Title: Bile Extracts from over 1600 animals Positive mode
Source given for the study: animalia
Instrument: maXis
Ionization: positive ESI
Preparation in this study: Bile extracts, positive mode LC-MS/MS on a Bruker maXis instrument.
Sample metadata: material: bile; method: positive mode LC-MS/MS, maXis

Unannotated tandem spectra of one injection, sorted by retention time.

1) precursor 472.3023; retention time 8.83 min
m/z, height
98.0374, 52
135.0039, 91
200.9512, 56
441.3373, 116
454.2572, 61
454.2995, 169
455.2788, 53
469.3274, 137
470.3235, 135
472.2985, 999

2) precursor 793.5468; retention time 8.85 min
m/z, height
146.9813, 320
184.0738, 999
542.4886, 563
543.4923, 197
613.4868, 233
666.4811, 685
667.4855, 364
725.5549, 416
726.5534, 182
737.4722, 130

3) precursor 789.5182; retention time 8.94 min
m/z, height
146.9828, 272
184.0738, 999
185.0824, 103
542.4924, 283
607.4736, 76
613.4762, 355
614.4787, 163
666.4865, 169
667.4775, 58
725.5524, 130

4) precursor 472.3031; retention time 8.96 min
m/z, height
109.0316, 61
134.9781, 56
209.1123, 49
264.2708, 68
329.1699, 63
454.2844, 78
469.2757, 59
469.3343, 64
470.2637, 57
472.3095, 999

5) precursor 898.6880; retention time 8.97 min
m/z, height
146.9786, 121
184.0765, 90
226.9512, 87
449.3839, 111
472.3086, 304
473.2850, 85
667.4908, 80
725.5608, 120
766.5508, 81
898.6929, 999

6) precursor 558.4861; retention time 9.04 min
m/z, height
158.9609, 47
216.9253, 30
221.0474, 25
226.9538, 55
264.2729, 34
282.2812, 26
318.3077, 29
494.2883, 105
538.5192, 41
558.4833, 999

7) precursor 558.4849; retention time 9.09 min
m/z, height
252.2691, 136
264.2679, 741
265.2519, 101
282.2803, 363
300.2849, 240
301.2939, 108
318.2870, 88
494.2867, 134
538.5172, 100
558.4811, 999

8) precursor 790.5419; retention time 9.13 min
m/z, height
146.9818, 825
184.0728, 999
542.4849, 256
585.4828, 221
607.4713, 353
608.4758, 207
666.4808, 240
725.5570, 220
731.4598, 242
790.5352, 153

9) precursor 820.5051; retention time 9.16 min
m/z, height
146.9837, 999
184.0731, 804
421.2366, 304
569.4564, 414
570.4476, 259
639.4932, 390
640.4905, 215
693.4431, 496
752.5280, 697
753.5364, 241

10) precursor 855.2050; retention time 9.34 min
m/z, height
146.9819, 12
184.0758, 9
223.0601, 10
300.0629, 8
355.0637, 10
356.0739, 13
359.0275, 15
607.4608, 9
778.5443, 9
855.2061, 999

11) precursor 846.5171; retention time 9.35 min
m/z, height
146.9822, 959
355.0665, 227
573.4825, 221
595.4622, 553
596.4722, 300
719.4470, 435
720.4622, 293
778.5370, 999
779.5411, 439
780.5055, 150

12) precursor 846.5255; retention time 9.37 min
m/z, height
146.9823, 999
573.4658, 275
573.5051, 163
595.4673, 739
596.4705, 232
719.4598, 585
720.4569, 273
778.5342, 994
779.5355, 424
780.5416, 197

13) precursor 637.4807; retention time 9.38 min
m/z, height
95.0853, 29
226.9553, 43
264.2741, 30
283.2622, 867
284.2643, 202
311.2930, 999
312.2986, 243
357.2469, 28
635.4506, 27
637.4723, 303

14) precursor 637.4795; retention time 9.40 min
m/z, height
283.2651, 937
284.2578, 183
309.2834, 44
311.2256, 38
311.2932, 999
312.2383, 48
312.2972, 160
569.3406, 44
635.5147, 36
637.4879, 225

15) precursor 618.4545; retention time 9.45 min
m/z, height
309.3327, 142
393.9697, 154
475.9897, 108
477.9815, 144
482.2362, 96
495.2869, 92
540.0008, 303
558.0217, 330
560.5002, 999
561.5060, 642

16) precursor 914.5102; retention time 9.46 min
m/z, height
146.9818, 696
226.9518, 145
574.4905, 157
595.4678, 649
596.4678, 293
719.4656, 718
720.4971, 198
778.5303, 999
779.5414, 417
780.5300, 225

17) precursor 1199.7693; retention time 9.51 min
m/z, height
496.2798, 23
693.4377, 30
719.4992, 26
725.5433, 34
752.5173, 57
753.5242, 24
778.5430, 101
779.5307, 39
1197.7920, 51
1199.7726, 999

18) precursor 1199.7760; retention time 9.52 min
m/z, height
226.9554, 68
719.4799, 44
752.4806, 48
752.5290, 98
753.5060, 48
778.4088, 52
778.5458, 186
779.5380, 72
802.5332, 64
1199.7817, 999

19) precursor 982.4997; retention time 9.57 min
m/z, height
146.9804, 242
226.9493, 174
421.2375, 147
595.4788, 142
596.4717, 184
719.4619, 397
720.4597, 146
778.5416, 999
779.5413, 553
780.5435, 191

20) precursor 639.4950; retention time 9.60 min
m/z, height
282.2416, 35
283.2609, 299
284.2686, 103
310.3119, 43
311.2907, 230
312.2510, 40
312.2910, 55
574.5129, 46
637.5233, 36
639.4902, 999

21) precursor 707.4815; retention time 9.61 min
m/z, height
125.0014, 36
184.0729, 816
185.0757, 126
186.0798, 50
325.2125, 82
639.3559, 54
639.4952, 999
640.3842, 31
640.4930, 458
641.4937, 76

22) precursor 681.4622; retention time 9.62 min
m/z, height
299.1965, 41
301.2090, 39
311.2691, 35
334.2109, 35
613.3486, 59
613.4811, 999
614.3824, 47
614.4370, 200
614.4888, 430
615.4725, 149

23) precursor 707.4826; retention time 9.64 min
m/z, height
184.0723, 731
185.0792, 92
325.2110, 42
574.5126, 43
575.4985, 23
639.3165, 27
639.4924, 999
640.5005, 420
641.4985, 115

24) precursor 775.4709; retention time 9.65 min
m/z, height
146.9811, 999
184.0734, 100
573.4843, 320
574.4911, 97
595.4662, 861
596.4680, 200
639.4926, 334
640.4969, 123
719.4598, 542
720.4633, 119

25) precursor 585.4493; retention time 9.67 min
m/z, height
142.9386, 32
333.1592, 68
525.4106, 31
529.3854, 110
530.3529, 33
583.5110, 35
585.4492, 999

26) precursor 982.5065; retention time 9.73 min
m/z, height
146.9781, 240
158.9658, 141
226.9528, 349
595.4655, 281
596.4747, 122
719.4640, 365
720.4628, 164
778.5337, 999
779.5375, 465
780.5551, 280

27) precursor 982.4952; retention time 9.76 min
m/z, height
146.9818, 160
158.9681, 106
226.9500, 313
595.4346, 234
595.4673, 269
719.4562, 393
720.4666, 219
778.5339, 999
779.5375, 559
780.5128, 179

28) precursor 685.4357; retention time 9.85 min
m/z, height
685.4360, 999

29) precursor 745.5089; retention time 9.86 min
m/z, height
146.9793, 113
184.0724, 999
185.0701, 74
200.9585, 59
404.2933, 45
559.4651, 58
685.3760, 85
685.4378, 181
686.4243, 79
687.4562, 47

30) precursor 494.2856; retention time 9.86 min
m/z, height
492.2701, 115
494.2877, 999
